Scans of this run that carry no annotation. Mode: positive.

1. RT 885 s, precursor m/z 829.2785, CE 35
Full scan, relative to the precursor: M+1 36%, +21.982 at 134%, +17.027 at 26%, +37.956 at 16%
m/z	Height
324.8897	7
485.4191	8
486.7702	48
584.9582	6
648.9584	19
689.2020	19
691.4601	26
692.4021	14
709.3710	35
730.6815	62
741.2295	6
792.9157	15
797.5537	33
810.7857	100

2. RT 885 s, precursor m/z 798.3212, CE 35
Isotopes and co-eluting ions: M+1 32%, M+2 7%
m/z	Height
271.3280	4
289.1052	5
324.9667	100
365.2801	2
447.5209	3
456.0618	6
486.6888	54
487.4132	8
527.0153	5
648.7383	6
666.3431	4
667.3052	4
724.2932	2
780.1077	3

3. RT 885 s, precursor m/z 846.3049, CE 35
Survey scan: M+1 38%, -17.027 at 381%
m/z	Height
404.9378	11
487.1282	9
504.0060	35
511.3643	31
588.0394	17
607.1512	21
611.9393	25
681.1758	18
689.3687	79
690.3567	100
721.4476	4
800.3913	26
810.1684	24

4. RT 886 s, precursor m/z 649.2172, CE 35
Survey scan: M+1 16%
m/z	Height
184.8182	9
271.1488	5
307.1223	11
325.0044	23
423.2278	5
430.2138	5
502.0198	10
527.4670	13
529.2767	100
550.9061	10
551.5993	4
591.0920	4
631.1877	28
639.2483	5

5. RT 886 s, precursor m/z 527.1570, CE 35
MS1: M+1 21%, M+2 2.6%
m/z	Height
305.1350	5
347.1516	58
348.2536	16
365.1639	100
366.2750	27
467.2213	31
468.2213	13
509.2514	14
510.3787	8

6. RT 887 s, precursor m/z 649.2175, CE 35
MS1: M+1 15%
m/z	Height
271.8953	6
289.0305	8
305.8943	6
307.0907	42
324.9485	26
396.8433	7
487.0425	35
512.3898	8
527.1358	14
529.2790	100
571.0040	7
596.3406	10
597.8268	7
631.4849	11

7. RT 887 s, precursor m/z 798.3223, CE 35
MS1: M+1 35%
m/z	Height
288.9231	4
324.9681	100
342.2506	3
455.0292	4
486.3979	24
487.0069	65
505.1268	4
553.9969	2
554.8090	2
613.5932	4
631.2820	5
649.2056	5
667.0300	3
779.2774	3

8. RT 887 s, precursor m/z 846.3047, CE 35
m/z	Height
384.1122	10
406.3107	12
504.2415	9
549.9420	3
616.2333	7
640.9631	16
690.2761	100
708.3622	7
744.9506	16
747.8607	6
749.6675	12
764.5452	25
774.2294	4
828.0353	8

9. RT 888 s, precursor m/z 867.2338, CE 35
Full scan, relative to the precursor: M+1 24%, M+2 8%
m/z	Height
527.3892	13
543.1464	23
645.2088	48
687.4144	11
689.3102	35
705.3367	71
716.8865	7
720.9984	39
747.2320	45
749.3493	44
807.4521	100
831.2233	11
848.6929	27
849.3365	9

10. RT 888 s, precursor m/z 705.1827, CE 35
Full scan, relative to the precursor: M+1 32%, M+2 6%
m/z	Height
365.2590	100
383.1739	2
439.2262	2
527.3519	3
608.9064	2
616.9603	3
632.1732	3
649.4167	2
660.9985	3
669.1447	6
671.1098	5
686.9880	3
688.3057	3

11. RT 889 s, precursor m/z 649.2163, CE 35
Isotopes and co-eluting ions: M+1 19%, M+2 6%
m/z	Height
306.2305	13
307.0626	10
325.0990	26
404.9310	7
486.6884	17
518.0471	7
527.1069	9
529.1641	100
551.0563	15
559.1433	12
611.1414	6
613.1011	12
631.2394	18
632.2484	22

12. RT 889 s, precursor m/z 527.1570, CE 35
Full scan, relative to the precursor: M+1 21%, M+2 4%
m/z	Height
347.0956	66
348.2556	32
365.1931	100
366.2098	42
367.1268	16
388.2823	7
394.0974	4
467.3995	49
468.3677	25
482.1143	6
484.1984	4
504.8361	4
509.2706	12
510.5248	6

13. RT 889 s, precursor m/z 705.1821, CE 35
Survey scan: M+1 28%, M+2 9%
m/z	Height
365.2048	100
560.2384	6
669.0781	4
671.1221	4

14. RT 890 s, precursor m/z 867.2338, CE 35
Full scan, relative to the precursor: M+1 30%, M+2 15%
m/z	Height
320.9012	7
524.9559	12
543.2172	26
645.2435	20
660.7531	8
671.6116	12
692.9404	24
705.3448	14
747.2175	17
748.4674	9
807.3707	100
831.0731	14
836.3298	20
849.3178	14

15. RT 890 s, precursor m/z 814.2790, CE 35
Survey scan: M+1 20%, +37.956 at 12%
m/z	Height
324.9368	100
433.3791	9
486.8387	91
504.5631	10
544.3688	4
648.9342	5
658.1951	4
666.9080	6
689.4787	22
697.8783	6
716.0276	22
749.1311	6
760.8503	5
797.6713	6

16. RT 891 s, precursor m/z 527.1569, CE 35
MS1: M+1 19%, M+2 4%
m/z	Height
203.0410	2
305.1696	3
347.2025	58
348.2012	4
365.1611	100
366.2238	3
407.2943	3
467.2410	35
468.1697	3
509.3177	14

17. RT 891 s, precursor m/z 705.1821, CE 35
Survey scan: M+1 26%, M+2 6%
m/z	Height
381.2227	54
450.0466	17
507.6981	22
525.3659	25
527.3072	36
543.0235	73
543.6266	18
585.1574	39
586.9756	38
589.9930	16
615.1043	21
644.9617	23
668.9323	100
687.0353	32

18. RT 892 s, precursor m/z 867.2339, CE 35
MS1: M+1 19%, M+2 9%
m/z	Height
542.9668	16
571.4861	14
645.5637	11
676.6062	5
679.9681	11
689.6049	24
705.2284	30
746.0412	35
747.0374	100
749.4921	18
849.3816	19

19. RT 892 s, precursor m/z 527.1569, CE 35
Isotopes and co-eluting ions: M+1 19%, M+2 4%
m/z	Height
305.1437	4
347.1216	60
348.2009	12
365.1865	100
366.1957	24
407.1608	3
467.2182	37
468.2402	13
509.2714	13
510.3200	5

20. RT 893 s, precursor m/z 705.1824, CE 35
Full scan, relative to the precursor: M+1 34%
m/z	Height
405.4339	15
525.2399	44
527.0599	34
541.7631	22
543.1932	58
558.3089	26
589.3057	26
606.8734	46
617.0273	17
629.1491	25
660.2363	28
669.1677	100
687.1649	30
689.4256	27

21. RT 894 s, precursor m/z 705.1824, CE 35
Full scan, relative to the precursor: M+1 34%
m/z	Height
347.3432	5
365.2208	100
545.1512	5
669.1234	6
670.6667	4
671.3170	4
687.4541	3

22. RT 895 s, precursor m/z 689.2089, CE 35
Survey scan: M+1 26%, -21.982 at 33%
m/z	Height
347.1652	30
365.2590	48
467.2726	5
509.2383	61
510.3738	3
527.2275	100
528.1630	9
569.2949	3
629.3083	30
630.3516	3
671.2864	6

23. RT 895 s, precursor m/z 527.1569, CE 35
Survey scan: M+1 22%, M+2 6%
m/z	Height
305.1585	4
347.1486	57
348.1953	2
365.2123	100
366.3004	3
467.2316	39
509.2266	16

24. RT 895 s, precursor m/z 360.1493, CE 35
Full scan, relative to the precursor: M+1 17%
m/z	Height
162.8647	2
199.0060	4
288.9958	2
325.0739	100
342.0789	7
342.9077	10

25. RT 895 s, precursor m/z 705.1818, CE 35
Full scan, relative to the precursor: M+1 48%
m/z	Height
365.1199	12
380.9393	15
469.1751	19
507.3298	16
527.2941	32
528.8113	39
543.2926	46
559.0345	18
585.0441	22
587.2642	34
614.9977	22
657.1962	14
668.5317	22
669.1777	100

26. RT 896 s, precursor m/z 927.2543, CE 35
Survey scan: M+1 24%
m/z	Height
607.0621	3
644.9487	3
667.2032	3
727.2012	3
765.2022	6
769.5679	6
778.4857	2
811.2153	2
851.4230	100
853.4461	49
867.4391	30
869.4559	24
888.7537	3
891.2116	11

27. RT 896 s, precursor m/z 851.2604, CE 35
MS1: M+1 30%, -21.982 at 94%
m/z	Height
347.1919	6
365.2614	7
509.2306	27
510.2677	7
527.2652	41
528.2843	7
629.3036	9
671.3071	25
672.2978	9
689.3293	100
690.3002	31
791.3392	28
792.3764	11
833.4335	6

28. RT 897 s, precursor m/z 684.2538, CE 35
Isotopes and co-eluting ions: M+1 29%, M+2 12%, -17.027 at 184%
m/z	Height
323.3375	35
479.5023	62
486.8154	63
504.6103	41
527.1468	30
528.2228	100
619.8074	44
646.1564	47
648.5074	82
649.1658	71
653.4945	72
656.6114	79
666.0435	47
667.1747	99

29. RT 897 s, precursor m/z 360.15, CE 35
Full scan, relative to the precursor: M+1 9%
m/z	Height
162.9263	3
199.0018	3
288.8819	3
324.9995	100
342.0542	10
342.9952	7

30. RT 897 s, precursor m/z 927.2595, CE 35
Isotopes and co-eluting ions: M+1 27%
m/z	Height
527.2172	4
565.0244	4
607.1385	9
645.4730	6
727.0956	6
728.9743	4
769.2091	18
793.8130	9
835.8680	6
851.3448	100
853.4969	30
867.2964	26
869.3502	13
891.2845	4

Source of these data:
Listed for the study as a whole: food metagenome, blank sample
MS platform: LTQ-FT (Thermo Fisher Scientific)
Sample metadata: organism: food metagenome; food: Pork sausage Vienna
Project: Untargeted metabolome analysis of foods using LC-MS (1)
